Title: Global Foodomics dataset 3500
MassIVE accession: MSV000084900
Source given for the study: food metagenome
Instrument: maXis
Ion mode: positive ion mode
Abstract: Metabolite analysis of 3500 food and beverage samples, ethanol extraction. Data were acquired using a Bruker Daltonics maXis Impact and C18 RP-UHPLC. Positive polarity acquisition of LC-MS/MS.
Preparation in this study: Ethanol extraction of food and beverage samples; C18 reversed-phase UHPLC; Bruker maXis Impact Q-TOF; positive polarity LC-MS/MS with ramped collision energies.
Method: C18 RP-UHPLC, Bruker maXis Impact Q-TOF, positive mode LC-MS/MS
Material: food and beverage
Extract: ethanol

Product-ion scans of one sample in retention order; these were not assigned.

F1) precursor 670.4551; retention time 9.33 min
313.271: 4,
573.488: 14,
574.489: 5,
575.502: 9,
667.403: 8,
668.401: 4,
670.457: 100

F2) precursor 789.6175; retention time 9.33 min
184.073: 100,
185.076: 6,
282.275: 4,
300.289: 6,
662.610: 15,
663.616: 5,
664.624: 25,
665.630: 7,
786.588: 4,
789.606: 3

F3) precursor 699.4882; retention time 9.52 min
121.100: 2,
183.040: 3,
184.073: 100,
313.276: 3,
571.472: 2,
573.489: 22,
574.492: 12,
575.503: 5,
576.505: 2,
601.511: 2

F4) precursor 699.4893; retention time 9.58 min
135.118: 3,
184.073: 100,
185.076: 3,
313.275: 4,
384.324: 3,
573.490: 24,
574.494: 12,
575.502: 9,
576.508: 3,
599.506: 3

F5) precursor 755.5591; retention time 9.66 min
135.117: 5,
183.044: 8,
184.073: 100,
185.076: 10,
261.222: 5,
369.338: 7,
629.550: 69,
630.555: 28,
631.558: 7,
755.550: 11

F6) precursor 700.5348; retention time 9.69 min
184.072: 100,
248.237: 84,
262.254: 91,
263.256: 20,
384.329: 21,
502.463: 47,
520.474: 35,
573.490: 44,
574.486: 20,
682.529: 18

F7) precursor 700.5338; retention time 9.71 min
183.042: 7,
184.073: 100,
248.238: 18,
262.254: 37,
384.324: 7,
502.463: 16,
520.471: 14,
573.487: 40,
574.495: 20,
575.503: 12

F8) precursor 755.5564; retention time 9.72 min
183.040: 5,
184.073: 100,
185.076: 7,
261.221: 6,
335.257: 5,
369.338: 7,
573.487: 5,
629.549: 85,
630.554: 34,
631.556: 6

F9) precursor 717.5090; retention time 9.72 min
148.998: 32,
447.294: 15,
573.490: 25,
575.506: 100,
576.506: 40,
577.524: 14,
588.506: 22,
589.515: 12,
591.538: 16,
595.471: 35

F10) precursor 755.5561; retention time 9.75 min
95.085: 4,
183.041: 4,
184.073: 100,
185.076: 4,
369.336: 7,
613.523: 5,
629.552: 62,
630.554: 28,
631.555: 5,
752.530: 5

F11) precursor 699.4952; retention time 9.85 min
184.073: 97,
261.222: 15,
313.273: 20,
335.259: 12,
557.455: 11,
571.472: 17,
573.491: 100,
574.492: 36,
575.503: 30,
599.500: 17

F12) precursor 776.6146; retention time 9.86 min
148.997: 53,
184.074: 45,
280.262: 11,
298.275: 12,
629.548: 18,
650.609: 100,
651.534: 33,
651.612: 53,
652.535: 15,
652.615: 11

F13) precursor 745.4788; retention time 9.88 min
148.997: 100,
184.073: 69,
597.486: 33,
601.521: 95,
602.522: 51,
617.551: 56,
618.553: 25,
619.470: 75,
620.475: 37,
745.478: 78

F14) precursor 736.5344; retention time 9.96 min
148.997: 1,
184.073: 1,
482.311: 1,
597.488: 1,
609.485: 1,
736.533: 100

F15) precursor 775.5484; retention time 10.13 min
117.091: 15,
148.997: 79,
184.073: 85,
298.274: 16,
629.550: 36,
630.554: 16,
650.607: 100,
651.534: 52,
651.611: 44,
652.537: 22

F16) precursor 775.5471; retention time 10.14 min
148.997: 63,
184.073: 79,
298.272: 17,
563.375: 13,
629.551: 31,
630.558: 13,
650.609: 100,
651.534: 52,
651.613: 44,
652.537: 21

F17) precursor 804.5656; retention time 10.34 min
117.090: 4,
146.982: 4,
184.073: 100,
447.291: 4,
505.335: 4,
621.420: 5,
621.485: 7,
676.624: 22,
677.630: 11,
745.481: 7

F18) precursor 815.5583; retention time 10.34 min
184.073: 12,
447.292: 2,
629.556: 16,
630.554: 7,
631.563: 5,
686.607: 4,
812.616: 6,
813.513: 27,
813.620: 4,
815.558: 100

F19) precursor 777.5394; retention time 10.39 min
124.999: 2,
148.997: 13,
184.073: 100,
465.236: 2,
629.547: 3,
650.607: 12,
651.533: 10,
651.611: 4,
652.534: 4,
777.536: 12

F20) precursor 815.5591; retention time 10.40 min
184.073: 37,
629.550: 25,
630.556: 10,
631.561: 8,
686.614: 7,
687.614: 6,
812.619: 11,
813.511: 4,
813.608: 8,
815.560: 100

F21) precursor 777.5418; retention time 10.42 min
148.998: 15,
184.073: 100,
629.550: 4,
650.610: 15,
651.531: 11,
651.609: 5,
652.536: 4,
653.545: 2,
774.522: 3,
777.540: 17

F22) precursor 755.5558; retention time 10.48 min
121.101: 2,
183.042: 6,
184.073: 100,
185.076: 6,
261.222: 7,
335.256: 4,
369.336: 4,
629.551: 48,
630.553: 28,
631.557: 4

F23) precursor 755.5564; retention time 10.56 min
183.043: 7,
184.073: 100,
185.075: 5,
261.218: 8,
317.248: 6,
335.258: 5,
369.334: 9,
629.552: 74,
630.554: 35,
631.554: 7

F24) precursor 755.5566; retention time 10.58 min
183.042: 9,
184.073: 100,
185.077: 6,
261.219: 7,
317.245: 5,
335.256: 8,
369.336: 12,
629.552: 96,
630.554: 43,
631.560: 11

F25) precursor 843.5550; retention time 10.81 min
125.076: 3,
337.274: 8,
338.277: 4,
475.286: 3,
533.326: 3,
599.502: 7,
600.503: 6,
649.410: 3,
719.464: 3,
843.556: 100

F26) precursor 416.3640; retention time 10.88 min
122.070: 5,
150.067: 23,
151.042: 4,
151.075: 100,
152.080: 17,
177.091: 8,
191.105: 21,
192.112: 5,
205.118: 6,
416.364: 39

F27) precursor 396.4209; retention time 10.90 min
144.141: 11,
396.420: 100

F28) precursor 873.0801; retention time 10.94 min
229.146: 1,
533.336: 3,
591.376: 2,
649.408: 2,
707.454: 2,
708.467: 1,
823.545: 1,
849.583: 2,
870.598: 3,
873.076: 100

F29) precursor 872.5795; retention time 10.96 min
417.246: 2,
475.287: 2,
533.334: 2,
591.372: 2,
649.410: 2,
707.457: 2,
765.501: 3,
870.094: 2,
870.602: 2,
872.575: 100

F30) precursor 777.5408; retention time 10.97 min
148.998: 21,
184.073: 100,
185.076: 3,
629.551: 6,
630.552: 2,
650.602: 4,
651.531: 12,
652.537: 8,
653.539: 2,
777.543: 25

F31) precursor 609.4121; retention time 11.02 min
236.237: 6,
308.295: 4,
389.252: 3,
607.552: 4,
609.412: 100

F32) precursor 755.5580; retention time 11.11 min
148.997: 4,
184.074: 100,
185.076: 3,
337.169: 2,
499.373: 2,
575.507: 3,
626.520: 2,
629.551: 18,
630.553: 13,
631.557: 3

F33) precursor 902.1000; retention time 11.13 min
87.044: 2,
258.163: 2,
533.332: 2,
591.370: 3,
649.416: 2,
765.495: 2,
880.103: 2,
899.119: 2,
899.621: 2,
902.098: 100

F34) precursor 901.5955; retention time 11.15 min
87.043: 2,
99.082: 2,
203.129: 2,
475.289: 3,
649.409: 2,
707.457: 3,
765.497: 2,
823.545: 1,
899.626: 2,
901.596: 100

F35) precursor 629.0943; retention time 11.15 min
563.369: 6,
621.414: 4,
626.322: 4,
629.096: 100

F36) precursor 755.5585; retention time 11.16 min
125.001: 2,
148.997: 3,
184.073: 100,
185.077: 3,
261.223: 2,
575.504: 3,
629.552: 18,
630.555: 8,
631.555: 2,
753.541: 3

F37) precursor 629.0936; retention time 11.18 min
313.198: 2,
464.516: 2,
505.334: 3,
629.093: 100

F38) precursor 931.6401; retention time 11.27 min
117.092: 2,
186.123: 2,
475.285: 2,
591.375: 3,
649.420: 2,
650.413: 3,
765.520: 2,
928.626: 2,
929.643: 2,
931.635: 100

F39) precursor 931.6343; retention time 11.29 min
200.121: 3,
475.278: 2,
533.339: 3,
765.516: 2,
823.547: 3,
881.584: 2,
928.153: 2,
928.651: 2,
929.153: 3,
931.629: 100

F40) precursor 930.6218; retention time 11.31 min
203.127: 1,
417.244: 3,
475.290: 2,
591.370: 2,
707.468: 3,
762.508: 1,
765.510: 2,
928.139: 3,
928.635: 2,
930.616: 100

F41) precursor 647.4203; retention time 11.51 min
409.275: 6,
632.088: 7,
632.422: 7,
632.752: 5,
647.422: 100

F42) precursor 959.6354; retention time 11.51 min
200.121: 2,
475.285: 2,
534.318: 2,
589.356: 2,
765.503: 3,
766.501: 2,
823.532: 2,
957.163: 3,
957.665: 3,
959.639: 100

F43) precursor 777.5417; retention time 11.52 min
146.982: 12,
148.998: 21,
184.073: 100,
575.507: 9,
597.486: 15,
629.549: 8,
651.536: 20,
652.531: 7,
721.473: 15,
777.539: 28

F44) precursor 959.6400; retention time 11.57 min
389.245: 3,
959.638: 100

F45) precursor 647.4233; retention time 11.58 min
632.084: 8,
647.422: 100

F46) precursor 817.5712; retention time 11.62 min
148.996: 79,
465.237: 12,
669.581: 25,
691.569: 61,
692.571: 30,
693.567: 16,
814.537: 38,
814.623: 14,
815.034: 21,
817.573: 100

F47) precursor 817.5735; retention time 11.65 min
148.997: 78,
465.238: 15,
669.579: 23,
691.564: 54,
692.565: 30,
693.572: 9,
814.537: 18,
815.035: 15,
815.543: 18,
817.571: 100

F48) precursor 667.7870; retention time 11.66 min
651.442: 3,
651.769: 4,
665.411: 3,
667.786: 100

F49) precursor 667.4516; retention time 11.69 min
380.245: 2,
496.329: 2,
651.438: 2,
651.773: 2,
652.098: 2,
667.449: 100

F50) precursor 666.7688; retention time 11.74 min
229.145: 4,
380.249: 6,
447.293: 5,
651.435: 9,
651.772: 7,
666.772: 100

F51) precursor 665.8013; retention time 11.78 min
409.267: 100,
447.279: 41,
495.277: 53,
496.329: 41,
651.452: 42,
652.097: 50

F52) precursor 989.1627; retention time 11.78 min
87.044: 5,
989.161: 100

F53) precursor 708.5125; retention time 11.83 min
439.205: 10,
495.266: 68,
496.270: 20,
551.329: 100,
552.330: 32,
553.335: 9,
607.391: 99,
608.395: 53,
663.458: 84,
664.461: 42

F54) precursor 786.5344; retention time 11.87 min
123.091: 9,
124.087: 100,
125.081: 36,
184.072: 12,
495.264: 11,
551.328: 11,
663.454: 17,
664.455: 10,
664.628: 17,
786.527: 8

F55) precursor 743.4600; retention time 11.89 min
148.998: 29,
170.979: 6,
301.211: 7,
443.250: 5,
465.235: 18,
487.220: 9,
599.504: 21,
621.485: 18,
622.485: 6,
743.459: 100

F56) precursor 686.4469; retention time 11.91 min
670.782: 4,
671.115: 4,
686.448: 100

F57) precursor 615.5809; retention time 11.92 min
615.580: 100

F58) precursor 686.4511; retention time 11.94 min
452.278: 2,
475.277: 2,
481.305: 3,
505.343: 2,
670.781: 4,
671.128: 3,
671.456: 2,
683.365: 2,
683.439: 2,
686.450: 100

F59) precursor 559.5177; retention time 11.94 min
559.306: 1,
559.378: 2,
559.517: 100

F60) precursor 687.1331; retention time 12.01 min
616.505: 2,
671.120: 2,
683.438: 2,
683.528: 2,
685.436: 14,
687.134: 100

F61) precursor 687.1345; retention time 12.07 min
351.224: 1,
409.260: 1,
438.284: 2,
447.293: 2,
496.350: 1,
670.795: 1,
685.437: 13,
687.134: 100

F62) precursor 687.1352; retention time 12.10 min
157.100: 1,
467.300: 1,
505.344: 2,
671.114: 2,
684.443: 2,
685.434: 7,
687.135: 100

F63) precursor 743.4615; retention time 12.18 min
148.996: 20,
170.980: 5,
301.211: 7,
443.249: 6,
465.238: 12,
487.221: 6,
573.480: 4,
599.505: 10,
621.486: 13,
743.460: 100

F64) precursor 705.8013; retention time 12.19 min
641.511: 6,
690.133: 6,
690.469: 8,
705.800: 100

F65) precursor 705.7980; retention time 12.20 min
641.514: 3,
690.463: 5,
690.791: 4,
705.800: 100

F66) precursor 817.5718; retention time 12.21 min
148.997: 87,
465.240: 15,
669.586: 20,
687.605: 18,
691.563: 67,
692.565: 29,
814.534: 29,
815.035: 21,
815.537: 21,
817.570: 100

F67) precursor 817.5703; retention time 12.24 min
148.997: 85,
669.577: 18,
670.590: 14,
691.565: 76,
692.568: 34,
814.535: 29,
814.625: 15,
815.037: 24,
815.538: 24,
817.572: 100

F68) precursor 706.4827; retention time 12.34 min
705.463: 14,
705.800: 16,
706.146: 100,
706.298: 3,
706.377: 2,
706.482: 96,
706.820: 80

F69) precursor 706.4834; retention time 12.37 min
438.291: 2,
467.304: 2,
706.484: 100

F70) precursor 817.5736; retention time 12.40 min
148.998: 91,
465.240: 16,
669.585: 21,
691.564: 59,
692.567: 25,
693.573: 11,
814.537: 31,
814.622: 12,
815.032: 30,
817.575: 100

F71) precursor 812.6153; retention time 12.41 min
148.998: 29,
669.584: 9,
686.607: 71,
687.612: 30,
688.616: 7,
691.560: 21,
743.466: 45,
744.460: 17,
745.470: 15,
812.612: 100

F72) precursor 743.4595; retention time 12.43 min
148.998: 18,
301.211: 13,
323.197: 7,
465.239: 17,
466.250: 5,
487.217: 9,
599.504: 9,
600.509: 5,
621.487: 16,
743.461: 100

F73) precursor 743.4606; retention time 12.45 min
148.996: 24,
170.977: 6,
301.214: 6,
465.238: 15,
466.241: 5,
487.220: 9,
599.504: 9,
621.484: 14,
622.484: 5,
743.458: 100

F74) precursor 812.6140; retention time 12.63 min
148.997: 34,
669.584: 9,
686.610: 69,
687.607: 26,
688.608: 8,
691.560: 21,
743.458: 36,
744.456: 10,
745.473: 12,
812.613: 100

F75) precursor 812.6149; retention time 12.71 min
148.998: 19,
465.239: 8,
669.582: 11,
686.603: 52,
687.607: 24,
691.568: 19,
743.457: 29,
744.464: 7,
745.468: 8,
812.613: 100

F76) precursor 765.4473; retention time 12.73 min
148.996: 12,
164.007: 4,
170.975: 6,
184.073: 9,
323.194: 21,
465.230: 11,
487.218: 18,
488.228: 5,
763.523: 10,
765.442: 100

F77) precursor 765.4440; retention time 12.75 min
148.996: 6,
164.005: 3,
170.979: 4,
184.075: 8,
323.194: 10,
327.223: 4,
465.236: 12,
487.221: 16,
763.521: 5,
765.442: 100

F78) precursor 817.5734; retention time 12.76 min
148.997: 63,
167.009: 9,
687.602: 13,
691.565: 52,
692.571: 27,
814.539: 45,
814.623: 17,
815.031: 25,
815.527: 12,
817.572: 100

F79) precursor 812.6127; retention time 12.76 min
148.998: 13,
669.572: 8,
686.605: 50,
687.610: 23,
688.611: 8,
691.564: 17,
743.463: 31,
744.473: 12,
745.475: 7,
812.610: 100

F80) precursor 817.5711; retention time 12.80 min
148.998: 100,
669.587: 23,
688.612: 13,
691.565: 60,
692.570: 22,
814.533: 61,
814.619: 23,
815.043: 44,
815.536: 28,
817.572: 97

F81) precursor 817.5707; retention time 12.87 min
148.997: 91,
669.575: 22,
687.619: 12,
691.564: 58,
692.570: 23,
813.612: 17,
814.537: 50,
815.039: 46,
815.535: 25,
817.573: 100

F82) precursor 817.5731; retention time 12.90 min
148.997: 80,
669.590: 23,
691.562: 50,
692.564: 26,
814.537: 41,
814.621: 17,
815.038: 34,
815.536: 25,
816.048: 16,
817.572: 100

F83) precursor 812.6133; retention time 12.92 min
148.998: 18,
669.584: 8,
686.606: 75,
687.609: 35,
688.614: 7,
691.569: 20,
743.458: 28,
744.460: 10,
745.481: 7,
812.612: 100

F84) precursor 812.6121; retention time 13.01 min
148.996: 17,
669.577: 9,
686.608: 56,
687.607: 26,
688.613: 8,
691.561: 19,
743.466: 15,
744.466: 5,
810.601: 5,
812.613: 100

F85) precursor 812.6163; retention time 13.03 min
148.997: 14,
184.072: 4,
305.240: 3,
669.598: 5,
686.604: 57,
687.612: 30,
691.561: 10,
743.459: 11,
745.468: 5,
812.615: 100

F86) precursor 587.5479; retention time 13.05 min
587.434: 1,
587.548: 100

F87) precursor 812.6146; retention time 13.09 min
148.996: 7,
184.073: 4,
305.246: 3,
669.583: 3,
686.605: 59,
687.608: 26,
688.611: 8,
691.565: 6,
810.599: 4,
812.616: 100
